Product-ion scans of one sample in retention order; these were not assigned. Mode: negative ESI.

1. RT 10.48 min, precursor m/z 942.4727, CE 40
301.011 (100), 300.956 (46), 711.162 (32), 239.958 (32), 907.440 (31), 67.950 (29), 254.126 (27), 123.119 (24)

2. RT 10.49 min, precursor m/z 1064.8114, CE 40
300.990 (100), 710.009 (37), 767.363 (13), 627.495 (13)

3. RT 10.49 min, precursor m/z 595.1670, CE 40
112.985 (100), 255.233 (66), 323.220 (34), 300.977 (32), 459.217 (25), 248.964 (16), 78.958 (14), 180.974 (13), 391.218 (10), 152.996 (9), 160.997 (6), 96.898 (6), 258.870 (6), 158.994 (5)

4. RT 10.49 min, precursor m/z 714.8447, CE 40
255.233 (100), 152.995 (38), 78.958 (32), 301.006 (5), 458.270 (5)

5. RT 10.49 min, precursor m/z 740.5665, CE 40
279.233 (100), 281.249 (87), 78.958 (16), 280.237 (15), 300.996 (14), 152.997 (7), 711.364 (5), 560.507 (4)

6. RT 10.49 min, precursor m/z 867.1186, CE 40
300.969 (100), 301.013 (78), 710.838 (53), 319.709 (28), 710.508 (26), 467.833 (25), 479.418 (23), 100.091 (23), 475.654 (23), 79.969 (21)

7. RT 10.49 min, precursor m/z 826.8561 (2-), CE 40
279.233 (100), 766.540 (76), 300.984 (15), 221.634 (9), 221.613 (6), 221.656 (5), 1488.597 (5), 1360.569 (5), 839.862 (5), 277.217 (4), 710.946 (4), 281.243 (4), 280.549 (4)

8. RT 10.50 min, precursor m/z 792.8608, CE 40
214.175 (100), 300.981 (34), 214.149 (34), 112.985 (15), 501.120 (9), 607.338 (8), 407.825 (8)

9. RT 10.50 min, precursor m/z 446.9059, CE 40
174.955 (100), 146.960 (47), 242.943 (43), 215.872 (15), 310.929 (7), 300.994 (5), 118.966 (4)

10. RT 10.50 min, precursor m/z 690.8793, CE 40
300.975 (100), 301.017 (37), 322.100 (16), 69.979 (11)

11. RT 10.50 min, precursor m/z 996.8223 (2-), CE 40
213.433 (100), 300.984 (39), 213.459 (37), 1263.160 (8), 212.572 (8), 208.643 (8), 167.793 (8), 175.635 (6)

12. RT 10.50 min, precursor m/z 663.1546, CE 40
300.981 (100), 112.985 (21), 452.102 (16), 415.940 (15), 273.984 (15), 80.879 (13)

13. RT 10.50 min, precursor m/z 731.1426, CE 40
112.986 (100), 255.236 (97), 300.975 (77), 572.392 (72), 248.962 (67), 301.035 (65), 59.013 (61), 637.684 (58), 313.163 (53), 78.958 (50), 301.014 (48)

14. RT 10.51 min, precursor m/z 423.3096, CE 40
355.322 (100), 218.094 (37), 152.995 (25), 203.072 (18), 78.959 (9), 218.986 (5), 255.234 (5), 165.057 (4)

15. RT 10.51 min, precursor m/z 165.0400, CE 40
149.009 (100), 165.040 (30), 74.990 (7)

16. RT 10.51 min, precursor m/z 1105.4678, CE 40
216.831 (100), 300.984 (28), 833.531 (27), 848.775 (14), 405.707 (13), 278.921 (12), 389.745 (12), 421.450 (11), 264.142 (11), 116.032 (10)

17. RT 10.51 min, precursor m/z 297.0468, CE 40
297.047 (100), 149.009 (52), 264.985 (27), 160.975 (16), 92.928 (11), 281.020 (10), 276.994 (9), 228.991 (7), 132.981 (7), 256.984 (6), 264.953 (5), 282.996 (4), 102.957 (3), 210.958 (3), 104.884 (3)

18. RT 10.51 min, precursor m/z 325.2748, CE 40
325.279 (100), 279.269 (19), 281.287 (12), 300.986 (11), 183.014 (9), 180.923 (6), 264.992 (5), 78.958 (5), 71.049 (4), 306.957 (4), 164.928 (4), 304.986 (3), 257.242 (3), 136.932 (3), 145.051 (2), 289.179 (2), 130.930 (2), 70.928 (2)

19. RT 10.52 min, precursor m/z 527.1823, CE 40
112.984 (100), 255.233 (65), 323.221 (55), 300.975 (51), 459.217 (21), 301.017 (17), 180.975 (13), 391.225 (11)

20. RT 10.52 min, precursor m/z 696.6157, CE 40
214.066 (100), 301.010 (17), 696.621 (15), 300.967 (12), 372.282 (11), 118.050 (7), 131.987 (6), 471.986 (6), 130.051 (6), 201.061 (5)

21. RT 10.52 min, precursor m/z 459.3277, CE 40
255.233 (100), 391.226 (52), 112.985 (22), 323.221 (22), 152.995 (17), 301.014 (10), 300.970 (9)

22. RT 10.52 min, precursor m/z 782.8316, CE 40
301.010 (100), 255.236 (85), 300.968 (67), 710.364 (61), 152.996 (45), 710.230 (30), 738.998 (23), 306.833 (22), 71.079 (21), 115.138 (21), 279.234 (20), 83.090 (20)

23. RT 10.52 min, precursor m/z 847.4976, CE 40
213.877 (100), 301.008 (17), 300.966 (11), 271.230 (8), 358.745 (7)

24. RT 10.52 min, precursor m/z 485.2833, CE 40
485.283 (100), 112.985 (55), 349.236 (55), 281.249 (44), 300.984 (41), 280.922 (8)

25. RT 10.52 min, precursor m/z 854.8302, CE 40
300.990 (100), 713.625 (23), 203.967 (8), 89.887 (8)

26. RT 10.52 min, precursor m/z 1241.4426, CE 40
300.964 (100), 301.025 (93), 585.517 (30), 107.994 (29)

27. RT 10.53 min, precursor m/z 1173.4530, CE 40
300.995 (100), 142.121 (16), 402.751 (16), 214.000 (16), 506.904 (16), 221.934 (16), 302.136 (15)

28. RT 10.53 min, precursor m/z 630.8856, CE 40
217.907 (100), 300.987 (40), 59.038 (28), 107.055 (27), 454.786 (26), 251.827 (24), 111.931 (23), 70.993 (22), 151.001 (22)

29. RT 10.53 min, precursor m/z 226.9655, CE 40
158.978 (100), 130.983 (81), 114.988 (19), 142.993 (14), 86.993 (12), 206.990 (11), 102.988 (11), 162.999 (9), 178.994 (8), 187.001 (6), 70.998 (4), 207.010 (4), 140.996 (4), 210.975 (4)

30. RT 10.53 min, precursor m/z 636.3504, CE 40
300.984 (100), 62.504 (30), 112.985 (28), 429.948 (16), 115.506 (14), 51.109 (12)

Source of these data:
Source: Triticum aestivum
Acquired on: Thermo Q Exactive HF-X Orbitrap
Preparation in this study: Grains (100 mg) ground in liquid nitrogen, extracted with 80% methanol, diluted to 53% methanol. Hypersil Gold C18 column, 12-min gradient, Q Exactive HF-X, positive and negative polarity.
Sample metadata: method: negative polarity, C18; extract: 80% methanol; strain: Zhengmai 7698; material: grain; cultivar: ZM7698
Study: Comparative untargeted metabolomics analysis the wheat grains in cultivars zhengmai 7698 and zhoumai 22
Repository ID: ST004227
